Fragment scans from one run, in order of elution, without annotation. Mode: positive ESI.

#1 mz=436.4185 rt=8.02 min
419.3733 100
195.1232 33
420.3752 23
133.0856 8
421.3773 8
375.3430 8
313.3117 8
196.1276 5

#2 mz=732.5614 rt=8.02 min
479.2567 100
728.5848 96
346.2292 93
117.0928 89
321.3340 82
337.1081 82
377.1092 82
630.2981 82
133.1008 79
265.1061 79
268.1805 79
103.0768 75
114.0886 71
173.1586 71

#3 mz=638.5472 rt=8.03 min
621.4905 100
622.4908 49
623.5006 37
133.0872 27
636.5109 19
383.3556 18
95.0910 17
111.1165 14
223.0987 13
283.1791 13
636.0512 13
313.2771 13
181.0213 12
197.1978 12

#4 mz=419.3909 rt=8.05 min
195.1227 100
133.0860 78
196.1248 32
134.0886 25
151.0949 20
177.1140 19
313.3103 14
225.2563 12
107.0706 12
111.1176 12
155.0115 11
399.3181 11
89.0652 7
183.2161 7

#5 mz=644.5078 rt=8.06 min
141.1135 100
295.1672 58
161.0945 52
162.0967 38
372.2296 38
428.2174 38
227.1917 36
628.5226 35
642.5489 35
355.3334 33
188.1167 32
387.2574 32
393.9687 32
641.7603 30

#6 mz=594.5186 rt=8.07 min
577.4674 100
578.4685 55
133.0860 20
327.2023 16
177.1120 11
339.3252 11
579.4747 10
489.4283 6
89.0595 6
221.1374 6
178.1192 5
251.2682 5
265.1613 5
471.3999 4

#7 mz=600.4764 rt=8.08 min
161.0972 100
582.5086 44
597.4974 36
145.0223 33
598.4924 32
109.0634 29
227.2036 29
127.0761 26
311.2254 26
373.2619 26
207.0905 25
303.2106 25
141.0869 24
276.2563 24

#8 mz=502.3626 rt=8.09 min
405.3576 100
406.3589 26
195.1225 14
422.3834 9
407.3662 5

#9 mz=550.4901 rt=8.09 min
533.4399 100
534.4431 37
283.1750 22
133.0850 16
239.1510 15
339.3235 12
535.4462 11
221.1378 8
445.3843 8
177.1089 7
383.3526 7
548.3682 6
427.3699 5
111.1160 5

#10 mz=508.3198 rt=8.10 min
427.3398 100
428.3452 34
489.4129 20
506.3481 11
505.3425 11
490.4179 8
409.3741 7
429.3433 7
461.1778 5
465.3972 4
247.2378 4
123.0805 4
221.1341 4
455.3300 4

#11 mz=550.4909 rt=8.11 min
533.4412 100
534.4431 29
283.1749 23
177.1135 20
133.0846 11
535.4484 10
339.3227 10
383.3500 7
284.1813 7
265.1640 6

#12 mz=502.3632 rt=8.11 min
405.3581 100
406.3588 43
489.4194 20
422.3809 16
209.1176 15
195.1213 11
133.0871 9
499.3638 9
459.3171 9
427.3512 8
239.1485 8
227.1285 8
460.3268 6
467.3597 6

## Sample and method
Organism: Homo sapiens
Mass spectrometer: maXis
Material: skin swab
Dataset: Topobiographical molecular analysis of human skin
